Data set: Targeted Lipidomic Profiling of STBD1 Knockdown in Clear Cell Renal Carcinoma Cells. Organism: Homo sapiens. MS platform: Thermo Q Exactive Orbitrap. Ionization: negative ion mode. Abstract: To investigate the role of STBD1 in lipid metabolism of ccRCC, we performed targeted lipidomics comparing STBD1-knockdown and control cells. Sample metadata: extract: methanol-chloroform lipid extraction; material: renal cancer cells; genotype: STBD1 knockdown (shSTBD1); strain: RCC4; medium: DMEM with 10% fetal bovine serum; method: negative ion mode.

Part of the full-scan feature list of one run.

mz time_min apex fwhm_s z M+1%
223.912 0.15 2.7e4 10 - -
310.857 0.15 1.8e4 6 - -
337.877 0.15 1.7e4 15 - -
337.906 0.15 1.7e4 10 - -
265.877 0.15 1.6e4 13 - -
591.763 0.15 1.5e4 11 - -
231.810 0.18 2.9e4 13 - -
406.847 0.18 2.2e4 18 - -
560.876 0.18 1.8e4 8 - -
511.818 0.18 1.6e4 8 - -
446.096 0.18 1.3e4 10 - -
568.772 0.18 1.3e4 8 - -
319.800 0.18 1.3e4 8 - -
208.973 0.20 2.1e4 13 - -
608.809 0.20 2.0e4 10 - -
536.805 0.20 1.3e4 6 - -
393.894 0.20 1.3e4 6 - -
206.789 0.23 3.1e4 14 - -
411.881 0.23 2.5e4 14 - -
204.791 0.23 2.1e4 15 - -
445.832 0.23 1.3e4 10 - -
456.862 0.26 1.9e4 16 - -
396.892 0.26 1.9e4 13 - -
384.862 0.26 1.8e4 6 - -
208.786 0.26 1.6e4 8 - -
542.822 0.26 1.6e4 11 - -
209.833 0.28 1.3e5 8 - -
219.845 0.28 1.0e5 8 - -
221.842 0.28 7.8e4 8 - -
219.862 0.28 7.6e4 6 - -
221.888 0.28 6.0e4 10 - -
251.787 0.28 4.9e4 6 - -
213.873 0.28 4.6e4 5 - -
265.851 0.28 4.0e4 6 - -
259.818 0.28 3.7e4 5 - -
233.914 0.28 2.9e4 6 - -
249.789 0.28 2.8e4 10 - -
257.819 0.28 2.4e4 6 - -
214.783 0.28 2.2e4 11 - -
311.202 0.28 1.8e4 18 - -
267.848 0.28 1.8e4 11 - -
348.859 0.28 1.7e4 10 - -
216.780 0.28 1.7e4 6 - -
512.167 0.28 1.6e4 11 - -
371.901 0.28 1.3e4 6 - -
219.892 0.31 5.1e4 11 - -
248.987 0.31 2.3e4 6 - -
203.844 0.31 1.8e4 6 - -
223.886 0.31 1.8e4 8 - -
242.943 0.31 1.4e4 10 - -
329.846 0.34 1.7e5 24 1 16
353.927 0.34 1.0e5 14 - -
339.875 0.34 6.8e4 10 - -
241.793 0.34 6.0e4 19 - -
363.956 0.34 4.6e4 18 - -
241.758 0.34 2.5e4 7 - -
227.795 0.36 1.5e5 29 - -
243.953 0.36 9.7e4 24 - -
285.856 0.36 4.5e4 26 - -
256.777 0.36 1.9e4 13 - -
485.348 0.36 1.3e4 13 - -
267.787 0.39 3.2e4 19 - -
357.834 0.39 2.1e4 19 - -
230.862 0.39 1.7e4 8 - -
219.832 0.42 1.0e5 22 - -
343.898 0.42 9.8e4 22 1 22
243.913 0.42 9.7e4 22 - -
229.861 0.42 7.4e4 22 - -
274.896 0.42 6.3e4 24 - -
235.827 0.42 4.8e4 13 - -
365.764 0.42 4.2e4 19 - -
465.909 0.42 3.2e4 14 - -
451.857 0.42 2.7e4 22 - -
257.893 0.42 2.1e4 11 - -
299.789 0.42 2.0e4 10 - -
363.767 0.42 2.0e4 22 - -
387.239 0.42 2.0e4 29 - -
270.216 0.42 1.9e4 27 - -
295.737 0.42 1.8e4 16 - -
477.933 0.44 6.4e4 19 1 46
455.849 0.44 5.4e4 21 - -
271.909 0.44 5.4e4 21 - -
213.918 0.44 3.3e4 21 - -
287.853 0.44 3.2e4 24 - -
592.911 0.44 3.2e4 18 - -
244.914 0.44 3.0e4 11 - -
403.824 0.44 2.8e4 19 - -
470.900 0.44 2.6e4 13 - -
471.811 0.44 2.6e4 18 - -
463.881 0.44 2.6e4 22 - -
578.858 0.44 2.4e4 19 - -
343.831 0.44 2.4e4 18 - -
244.904 0.44 2.3e4 18 - -
375.828 0.44 2.2e4 19 - -
367.762 0.44 2.1e4 21 - -
257.857 0.44 2.1e4 21 - -
391.688 0.44 2.0e4 14 - -
268.787 0.44 1.6e4 14 - -
325.808 0.44 1.4e4 11 - -
216.846 0.47 8.8e4 24 - -
229.792 0.47 4.0e4 16 - -
221.830 0.47 3.7e4 21 - -
399.886 0.47 3.5e4 21 - -
220.833 0.47 3.3e4 22 - -
421.740 0.47 3.3e4 19 - -
281.787 0.47 3.1e4 18 - -
356.914 0.47 2.9e4 22 - -
285.790 0.47 2.9e4 13 - -
349.805 0.47 2.7e4 21 - -
488.871 0.47 2.6e4 16 - -
371.834 0.47 2.4e4 16 - -
321.768 0.47 2.3e4 19 - -
559.913 0.47 2.2e4 14 - -
383.892 0.47 2.0e4 13 - -
261.851 0.47 2.0e4 22 - -
322.767 0.47 2.0e4 18 - -
449.730 0.47 1.4e4 13 - -
283.781 0.50 1.8e5 19 - -
303.899 0.50 1.6e5 21 1 21
297.782 0.50 1.4e5 19 1 25
467.904 0.50 1.3e5 22 1 37
385.886 0.50 1.3e5 18 1 32
441.829 0.50 1.1e5 19 1 17
447.817 0.50 8.4e4 19 - -
277.875 0.50 8.1e4 24 - -
284.782 0.50 6.7e4 18 - -
302.783 0.50 6.3e4 19 - -
218.825 0.50 5.8e4 26 - -
393.795 0.50 4.8e4 19 - -
577.858 0.50 3.9e4 21 - -
356.832 0.50 3.8e4 18 - -
260.905 0.50 3.7e4 18 - -
240.911 0.50 3.6e4 24 - -
229.854 0.50 3.5e4 21 - -
200.846 0.50 3.3e4 16 - -
223.803 0.50 2.9e4 24 - -
419.743 0.50 2.6e4 14 - -
285.781 0.50 2.4e4 18 - -
485.811 0.50 2.3e4 10 - -
236.105 0.50 1.8e4 27 - -
325.724 0.52 1.3e5 21 1 25
453.852 0.52 1.3e5 22 1 29
228.853 0.52 1.2e5 22 - -
260.899 0.52 1.1e5 19 - -
298.790 0.52 1.1e5 19 1 24
248.968 0.52 7.0e4 18 - -
426.813 0.52 4.2e4 19 - -
515.806 0.52 3.9e4 13 - -
522.905 0.52 2.8e4 19 - -
487.773 0.52 2.7e4 18 - -
361.805 0.52 2.7e4 18 - -
310.842 0.52 2.7e4 21 - -
399.702 0.52 2.7e4 18 - -
365.800 0.52 2.6e4 22 - -
237.817 0.52 2.5e4 22 - -
340.860 0.52 2.2e4 21 - -
400.710 0.52 2.0e4 13 - -
427.813 0.52 2.0e4 16 - -
208.031 0.52 1.7e4 19 - -
334.746 0.52 1.5e4 18 - -
328.887 0.52 1.3e4 13 - -
565.835 0.55 7.4e4 18 1 52
244.849 0.55 6.3e4 19 1 24
691.835 0.55 6.2e4 18 1 55
591.910 0.55 5.7e4 19 - -
284.790 0.55 5.4e4 16 - -
323.729 0.55 3.4e4 14 - -
279.872 0.55 3.1e4 16 - -
480.858 0.55 3.0e4 13 - -
240.890 0.55 2.5e4 21 - -
215.092 0.55 2.5e4 21 - -
349.904 0.55 2.2e4 24 - -
311.202 0.55 1.8e4 11 - -
267.197 0.55 1.5e4 11 - -
517.801 0.58 1.5e5 16 1 53
293.870 0.58 8.2e4 21 1 25
342.831 0.58 7.1e4 19 - -
374.894 0.58 4.9e4 13 - -
213.851 0.58 4.5e4 19 - -
489.770 0.58 3.8e4 19 - -
395.792 0.58 2.9e4 16 - -
448.819 0.58 2.7e4 19 - -
315.771 0.58 2.5e4 21 - -
316.779 0.58 2.4e4 19 - -
514.916 0.58 2.2e4 8 - -
510.868 0.58 1.9e4 22 - -
294.179 0.58 1.8e4 27 - -
476.915 0.58 1.8e4 14 - -
301.904 0.58 1.7e4 21 - -
340.837 0.58 1.4e4 14 - -
215.817 0.60 3.0e4 18 - -
556.858 0.60 2.6e4 18 - -
220.822 0.60 2.4e4 21 - -
330.996 0.60 2.2e4 19 - -
255.160 0.60 1.9e4 40 - -
376.889 0.60 1.7e4 19 - -
226.859 0.60 1.6e4 10 - -
203.857 0.63 4.6e4 21 - -
306.907 0.63 2.9e4 21 - -
442.881 0.63 2.6e4 19 - -
